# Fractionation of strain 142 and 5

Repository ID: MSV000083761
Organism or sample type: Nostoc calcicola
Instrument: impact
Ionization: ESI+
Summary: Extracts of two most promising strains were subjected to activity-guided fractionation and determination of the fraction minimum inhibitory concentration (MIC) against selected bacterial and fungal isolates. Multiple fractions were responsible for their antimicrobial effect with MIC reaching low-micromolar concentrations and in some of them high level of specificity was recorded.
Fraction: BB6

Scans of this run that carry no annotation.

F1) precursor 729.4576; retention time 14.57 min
117.0907 (I=85)
133.0858 (I=55)
177.1152 (I=106)
221.1480 (I=53)
409.1689 (I=70)
567.4013 (I=191)
568.4103 (I=112)
729.4597 (I=999)

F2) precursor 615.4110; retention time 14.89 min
119.0864 (I=60)
133.1017 (I=41)
157.1015 (I=57)
159.1176 (I=50)
183.1172 (I=53)
237.1510 (I=328)
238.1528 (I=41)
301.2194 (I=47)
431.2854 (I=47)
457.2982 (I=62)
523.3467 (I=999)
524.3502 (I=341)
525.3522 (I=56)
615.4100 (I=883)

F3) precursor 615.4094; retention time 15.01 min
119.0866 (I=51)
121.1011 (I=38)
133.0870 (I=57)
135.0817 (I=51)
165.0958 (I=43)
197.1335 (I=53)
237.1499 (I=265)
431.2829 (I=45)
457.3017 (I=48)
523.3456 (I=999)
524.3499 (I=315)
525.3553 (I=56)
536.3513 (I=42)
615.4103 (I=846)

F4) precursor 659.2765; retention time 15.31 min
102.0687 (I=46)
117.0914 (I=132)
124.0820 (I=47)
133.0882 (I=110)
146.0916 (I=42)
155.0986 (I=63)
175.1353 (I=37)
177.1150 (I=75)
233.1735 (I=36)
234.1835 (I=41)
572.2723 (I=87)
599.2568 (I=94)
600.2561 (I=56)
659.2770 (I=999)

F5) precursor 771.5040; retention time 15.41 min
117.0920 (I=86)
133.0871 (I=27)
155.1022 (I=29)
175.1361 (I=58)
387.1973 (I=94)
607.4330 (I=35)
608.4420 (I=41)
609.4497 (I=201)
610.4590 (I=75)
769.4933 (I=298)
771.5062 (I=999)

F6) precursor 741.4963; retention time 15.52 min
117.0921 (I=21)
124.0826 (I=10)
133.0858 (I=27)
155.1028 (I=12)
175.1323 (I=13)
177.1117 (I=26)
221.1410 (I=13)
579.4424 (I=223)
580.4464 (I=69)
581.4481 (I=14)
739.7485 (I=8)
741.4947 (I=999)

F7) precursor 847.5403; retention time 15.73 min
117.0912 (I=69)
133.0869 (I=87)
177.1157 (I=57)
199.1265 (I=53)
685.4856 (I=194)
686.4907 (I=107)
847.5400 (I=999)

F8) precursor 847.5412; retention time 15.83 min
117.0921 (I=54)
133.0883 (I=40)
155.1020 (I=34)
175.1311 (I=34)
177.1118 (I=47)
233.1802 (I=30)
243.1527 (I=40)
685.4914 (I=178)
686.4902 (I=81)
845.5620 (I=38)
847.5378 (I=999)

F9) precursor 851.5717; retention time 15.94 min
117.0927 (I=26)
133.0871 (I=62)
175.1338 (I=22)
177.1128 (I=50)
199.1264 (I=22)
210.1160 (I=20)
221.1399 (I=39)
233.1769 (I=21)
689.5151 (I=167)
690.5159 (I=47)
833.5523 (I=25)
849.5549 (I=67)
851.5707 (I=999)

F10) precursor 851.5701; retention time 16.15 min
117.0912 (I=64)
133.0877 (I=65)
175.1327 (I=27)
177.1110 (I=58)
188.1047 (I=31)
221.1446 (I=25)
603.4692 (I=35)
688.4907 (I=35)
689.5165 (I=129)
690.5244 (I=68)
849.5611 (I=127)
851.5695 (I=999)

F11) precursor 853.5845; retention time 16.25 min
117.0927 (I=49)
133.0861 (I=125)
175.1351 (I=43)
177.1128 (I=61)
199.1284 (I=31)
221.1416 (I=34)
689.5134 (I=88)
690.5182 (I=83)
691.5239 (I=73)
692.5315 (I=42)
851.5710 (I=556)
853.5848 (I=999)

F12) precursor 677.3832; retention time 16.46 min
95.0862 (I=53)
97.1008 (I=44)
102.0680 (I=74)
117.0930 (I=182)
124.0812 (I=115)
133.0867 (I=303)
144.0804 (I=71)
166.0905 (I=69)
168.1090 (I=68)
175.1352 (I=107)
177.1148 (I=167)
221.1385 (I=57)
233.1755 (I=57)
677.3790 (I=999)

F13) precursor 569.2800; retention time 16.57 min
102.0701 (I=11)
117.0928 (I=17)
133.0865 (I=23)
155.1000 (I=7)
177.1137 (I=14)
509.2664 (I=6)
537.2589 (I=12)
569.2796 (I=999)

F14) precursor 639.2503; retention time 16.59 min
102.0687 (I=177)
117.0920 (I=232)
133.0870 (I=475)
146.0945 (I=165)
155.1010 (I=154)
175.1334 (I=200)
177.1140 (I=242)
199.1252 (I=155)
506.2290 (I=117)
534.2269 (I=111)
538.2257 (I=122)
611.2557 (I=692)
612.2565 (I=258)
639.2502 (I=999)

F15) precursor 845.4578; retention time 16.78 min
117.0912 (I=55)
124.0812 (I=25)
133.0884 (I=54)
144.0823 (I=29)
155.0998 (I=36)
166.0912 (I=22)
175.1366 (I=49)
177.1127 (I=47)
199.1276 (I=43)
221.1361 (I=36)
232.1315 (I=22)
254.1429 (I=24)
845.4550 (I=999)

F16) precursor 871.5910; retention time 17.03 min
117.0917 (I=277)
133.0870 (I=159)
144.0753 (I=52)
146.0964 (I=47)
155.1015 (I=48)
166.0907 (I=83)
175.1372 (I=69)
177.1141 (I=100)
199.1276 (I=73)
221.1359 (I=67)
254.1452 (I=66)
710.5396 (I=45)
869.5759 (I=171)
871.5956 (I=999)

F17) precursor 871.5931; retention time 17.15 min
117.0916 (I=164)
124.0837 (I=74)
133.0870 (I=201)
144.0784 (I=55)
155.1000 (I=91)
166.0920 (I=71)
175.1332 (I=120)
177.1123 (I=165)
188.1065 (I=56)
199.1297 (I=58)
221.1398 (I=48)
709.5321 (I=66)
869.5878 (I=50)
871.5958 (I=999)

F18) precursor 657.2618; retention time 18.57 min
102.0687 (I=165)
117.0921 (I=474)
124.0817 (I=218)
133.0868 (I=519)
146.0956 (I=101)
155.1012 (I=165)
166.0914 (I=119)
175.1340 (I=235)
177.1125 (I=314)
579.2291 (I=210)
639.2516 (I=905)
640.2534 (I=339)
655.2442 (I=243)
657.2604 (I=999)

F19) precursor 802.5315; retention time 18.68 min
102.0684 (I=80)
117.0919 (I=240)
124.0826 (I=123)
133.0873 (I=343)
155.1009 (I=121)
166.0915 (I=161)
175.1343 (I=128)
177.1136 (I=351)
184.0749 (I=999)
188.1064 (I=114)
199.1275 (I=122)
210.1203 (I=95)
221.1402 (I=107)
802.5323 (I=767)

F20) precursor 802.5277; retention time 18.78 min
117.0917 (I=308)
124.0817 (I=97)
133.0875 (I=450)
144.0778 (I=120)
146.0943 (I=81)
166.0922 (I=161)
175.1336 (I=137)
177.1133 (I=279)
184.0753 (I=999)
188.1060 (I=92)
199.1263 (I=92)
210.1179 (I=106)
221.1398 (I=151)
802.5309 (I=855)

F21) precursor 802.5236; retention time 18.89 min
102.0685 (I=107)
117.0919 (I=370)
133.0873 (I=444)
155.1002 (I=143)
166.0918 (I=122)
175.1335 (I=240)
177.1142 (I=379)
184.0754 (I=999)
188.1053 (I=172)
199.1264 (I=106)
210.1196 (I=125)
221.1411 (I=175)
233.1780 (I=122)
802.5296 (I=999)

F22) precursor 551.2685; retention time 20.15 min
102.0691 (I=91)
117.0912 (I=69)
124.0825 (I=99)
133.0875 (I=232)
144.0787 (I=39)
146.0967 (I=45)
155.1014 (I=66)
175.1359 (I=31)
177.1141 (I=83)
221.1451 (I=32)
313.2725 (I=21)
551.2695 (I=999)

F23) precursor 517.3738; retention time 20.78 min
102.0693 (I=36)
117.0914 (I=38)
124.0821 (I=16)
133.0873 (I=80)
146.0930 (I=15)
155.0989 (I=24)
175.1328 (I=19)
177.1130 (I=40)
515.3635 (I=14)
517.3755 (I=999)

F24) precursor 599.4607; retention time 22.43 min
102.0675 (I=54)
117.0919 (I=166)
124.0817 (I=66)
133.0874 (I=130)
144.0793 (I=26)
146.0947 (I=49)
155.0994 (I=44)
166.0909 (I=33)
175.1343 (I=103)
177.1145 (I=86)
221.1376 (I=27)
273.1849 (I=25)
597.4293 (I=28)
599.4542 (I=999)

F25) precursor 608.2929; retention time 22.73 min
111.1180 (I=78)
117.0917 (I=236)
124.0830 (I=103)
133.0881 (I=225)
146.0952 (I=75)
155.1016 (I=88)
166.0921 (I=113)
177.1142 (I=188)
221.1394 (I=79)
233.1757 (I=64)
531.2408 (I=65)
549.2750 (I=271)
550.2794 (I=77)
608.2897 (I=999)

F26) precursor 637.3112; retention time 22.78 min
117.0924 (I=28)
133.0885 (I=34)
155.1001 (I=21)
177.1138 (I=28)
393.0907 (I=51)
525.1848 (I=147)
526.1904 (I=37)
581.2483 (I=945)
582.2526 (I=280)
583.2569 (I=43)
637.3105 (I=999)

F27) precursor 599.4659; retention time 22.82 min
102.0688 (I=624)
115.0779 (I=253)
117.0915 (I=825)
124.0829 (I=319)
133.0871 (I=619)
146.0952 (I=309)
155.0996 (I=550)
175.1373 (I=476)
177.1128 (I=999)
597.4382 (I=579)

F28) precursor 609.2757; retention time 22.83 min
102.0677 (I=47)
111.0735 (I=41)
117.0921 (I=199)
124.0817 (I=42)
133.0872 (I=84)
155.1002 (I=70)
166.0935 (I=53)
175.1332 (I=68)
177.1148 (I=114)
188.1058 (I=50)
232.1326 (I=41)
233.1757 (I=82)
581.2496 (I=56)
609.2770 (I=999)

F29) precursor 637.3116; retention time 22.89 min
117.0930 (I=49)
133.0888 (I=35)
166.0906 (I=24)
177.1139 (I=24)
393.0912 (I=45)
525.1829 (I=164)
526.1880 (I=22)
581.2493 (I=999)
582.2516 (I=304)
583.2565 (I=40)
637.3109 (I=934)

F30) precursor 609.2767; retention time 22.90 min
102.0683 (I=82)
117.0925 (I=173)
124.0835 (I=60)
133.0875 (I=155)
147.1043 (I=65)
175.1346 (I=103)
177.1110 (I=49)
532.2448 (I=49)
607.3985 (I=53)
609.2792 (I=999)

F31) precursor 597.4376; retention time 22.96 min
103.0727 (I=53)
117.0914 (I=131)
124.0840 (I=50)
133.0863 (I=160)
146.0965 (I=43)
177.1144 (I=85)
579.3903 (I=43)
597.4380 (I=999)

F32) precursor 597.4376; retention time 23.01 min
117.0910 (I=266)
133.0867 (I=256)
144.0783 (I=76)
177.1125 (I=187)
595.2925 (I=107)
597.4379 (I=999)

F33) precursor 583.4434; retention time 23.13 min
117.0918 (I=78)
124.0833 (I=66)
133.0860 (I=76)
175.1361 (I=61)
233.1916 (I=52)
259.2095 (I=74)
307.2289 (I=104)
565.4249 (I=78)
581.4102 (I=54)
583.4388 (I=999)

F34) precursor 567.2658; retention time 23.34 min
477.2331 (I=105)
521.2580 (I=76)
523.2686 (I=82)
524.2896 (I=45)
535.2368 (I=36)
549.2520 (I=101)
550.2516 (I=99)
551.2653 (I=37)
567.2656 (I=999)

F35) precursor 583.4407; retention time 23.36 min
117.0922 (I=47)
133.0861 (I=53)
135.1157 (I=40)
305.2092 (I=67)
335.2683 (I=53)
565.2437 (I=41)
565.4288 (I=110)
566.4391 (I=50)
583.4376 (I=999)

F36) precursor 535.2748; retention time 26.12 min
461.2375 (I=28)
462.2414 (I=17)
477.2740 (I=9)
478.2730 (I=9)
503.2483 (I=58)
504.2517 (I=48)
505.2530 (I=13)
507.2757 (I=8)
533.2584 (I=16)
535.2747 (I=999)

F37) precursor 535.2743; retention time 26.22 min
461.2372 (I=27)
462.2445 (I=16)
477.2635 (I=11)
478.2708 (I=7)
503.2495 (I=47)
504.2497 (I=40)
505.2569 (I=10)
507.2746 (I=9)
533.2570 (I=21)
535.2749 (I=999)

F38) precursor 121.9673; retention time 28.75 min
106.0659 (I=924)
107.0735 (I=999)
108.0776 (I=173)
120.0818 (I=385)

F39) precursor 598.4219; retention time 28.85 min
598.0930 (I=966)
598.4277 (I=999)
598.7613 (I=568)

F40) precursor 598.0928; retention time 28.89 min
596.3935 (I=6)
598.0924 (I=999)

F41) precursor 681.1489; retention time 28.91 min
662.7007 (I=7)
662.9526 (I=6)
666.4489 (I=12)
666.6481 (I=13)
669.2686 (I=7)
669.4483 (I=9)
678.8531 (I=9)
678.9500 (I=9)
679.0481 (I=6)
679.1080 (I=16)
679.2786 (I=12)
679.4524 (I=19)
679.5872 (I=8)
681.1485 (I=999)

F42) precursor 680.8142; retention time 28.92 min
662.7053 (I=12)
662.9570 (I=10)
666.4453 (I=23)
666.6531 (I=13)
666.8408 (I=13)
678.4540 (I=16)
678.6548 (I=22)
678.7785 (I=15)
678.8503 (I=25)
678.9435 (I=20)
679.0497 (I=14)
679.1113 (I=24)
679.2728 (I=21)
680.8143 (I=999)

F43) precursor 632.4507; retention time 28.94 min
226.9536 (I=7)
615.4189 (I=6)
617.0134 (I=6)
619.6188 (I=7)
620.0198 (I=5)
630.0774 (I=8)
630.2463 (I=14)
630.4164 (I=14)
630.4766 (I=8)
630.7480 (I=8)
632.4505 (I=999)

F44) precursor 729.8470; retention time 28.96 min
695.6634 (I=14)
695.8657 (I=15)
716.2758 (I=12)
716.4740 (I=23)
716.6772 (I=23)
716.8715 (I=14)
719.4795 (I=13)
727.6379 (I=14)
727.8079 (I=15)
727.8826 (I=47)
727.9765 (I=18)
728.0844 (I=106)
728.2844 (I=129)
729.8475 (I=999)

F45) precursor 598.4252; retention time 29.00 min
226.9532 (I=10)
596.3990 (I=7)
596.8011 (I=5)
598.4276 (I=999)

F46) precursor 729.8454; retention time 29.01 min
704.6680 (I=16)
716.0760 (I=20)
716.2759 (I=31)
716.4756 (I=48)
716.6775 (I=42)
716.8748 (I=25)
719.2795 (I=19)
719.4780 (I=18)
727.8119 (I=17)
727.8843 (I=54)
727.9796 (I=23)
728.0828 (I=134)
728.2842 (I=157)
729.8477 (I=999)

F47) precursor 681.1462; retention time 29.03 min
662.4507 (I=20)
662.7054 (I=39)
662.9534 (I=24)
666.2457 (I=28)
666.4468 (I=51)
666.6472 (I=64)
666.8467 (I=41)
667.0467 (I=26)
669.1053 (I=35)
669.2679 (I=28)
669.4426 (I=34)
669.6445 (I=23)
679.4517 (I=18)
681.1500 (I=999)

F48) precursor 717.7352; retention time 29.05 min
695.8232 (I=41)
699.2302 (I=49)
699.4787 (I=40)
704.2700 (I=59)
704.4727 (I=110)
704.6710 (I=121)
704.8721 (I=94)
705.0705 (I=54)
715.5053 (I=119)
715.6367 (I=40)
715.8403 (I=123)
716.0786 (I=59)
716.1743 (I=67)
717.7390 (I=999)

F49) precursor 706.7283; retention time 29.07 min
692.6624 (I=44)
692.8632 (I=79)
693.0637 (I=85)
693.2665 (I=62)
693.4611 (I=54)
695.4658 (I=33)
695.6626 (I=49)
695.8649 (I=45)
696.0627 (I=33)
704.4705 (I=90)
704.6700 (I=182)
704.8713 (I=220)
705.0714 (I=156)
706.7319 (I=999)

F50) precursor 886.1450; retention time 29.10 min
175.1343 (I=6)
861.9279 (I=6)
862.2604 (I=7)
867.8337 (I=11)
868.0826 (I=13)
868.3386 (I=6)
871.5863 (I=9)
886.1483 (I=999)

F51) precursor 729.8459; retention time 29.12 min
117.0925 (I=32)
133.0872 (I=51)
166.0914 (I=32)
177.1143 (I=43)
188.1051 (I=25)
621.4230 (I=21)
679.4635 (I=24)
716.2793 (I=23)
716.4756 (I=30)
716.6741 (I=30)
727.8838 (I=50)
728.0830 (I=115)
728.2817 (I=160)
729.8479 (I=999)

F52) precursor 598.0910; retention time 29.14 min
117.0926 (I=16)
175.1340 (I=8)
354.2589 (I=6)
383.2781 (I=6)
383.7815 (I=8)
412.3003 (I=8)
412.8039 (I=7)
447.2923 (I=9)
505.3383 (I=10)
554.3763 (I=6)
563.3821 (I=11)
569.4476 (I=8)
586.4203 (I=12)
598.0930 (I=999)

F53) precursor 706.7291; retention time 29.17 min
117.0923 (I=45)
133.0872 (I=68)
144.0781 (I=41)
166.0923 (I=47)
177.1133 (I=93)
188.1055 (I=43)
210.1194 (I=34)
621.4208 (I=40)
679.4627 (I=48)
704.4698 (I=69)
704.6702 (I=169)
704.8691 (I=171)
705.0642 (I=146)
706.7305 (I=999)

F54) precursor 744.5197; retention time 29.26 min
117.0913 (I=73)
133.0877 (I=96)
144.0774 (I=44)
166.0925 (I=76)
177.1135 (I=102)
188.1055 (I=54)
728.7478 (I=48)
728.9948 (I=55)
737.5042 (I=47)
742.4957 (I=182)
742.6942 (I=206)
742.8953 (I=243)
743.0026 (I=290)
744.5228 (I=999)

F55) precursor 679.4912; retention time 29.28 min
117.0921 (I=747)
133.0874 (I=999)
144.0791 (I=518)
166.0911 (I=370)
175.1344 (I=336)
177.1136 (I=790)
188.1059 (I=530)
232.1305 (I=294)
505.3379 (I=324)
621.4208 (I=397)
677.4578 (I=473)
677.7090 (I=602)
677.8517 (I=471)
677.9604 (I=511)

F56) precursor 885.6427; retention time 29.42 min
111.1162 (I=9)
117.0919 (I=34)
133.0862 (I=20)
166.0930 (I=13)
175.1344 (I=18)
177.1136 (I=12)
188.1036 (I=8)
210.1188 (I=15)
233.1759 (I=8)
563.3807 (I=8)
795.5594 (I=10)
867.8199 (I=8)
883.5875 (I=12)
885.6443 (I=999)
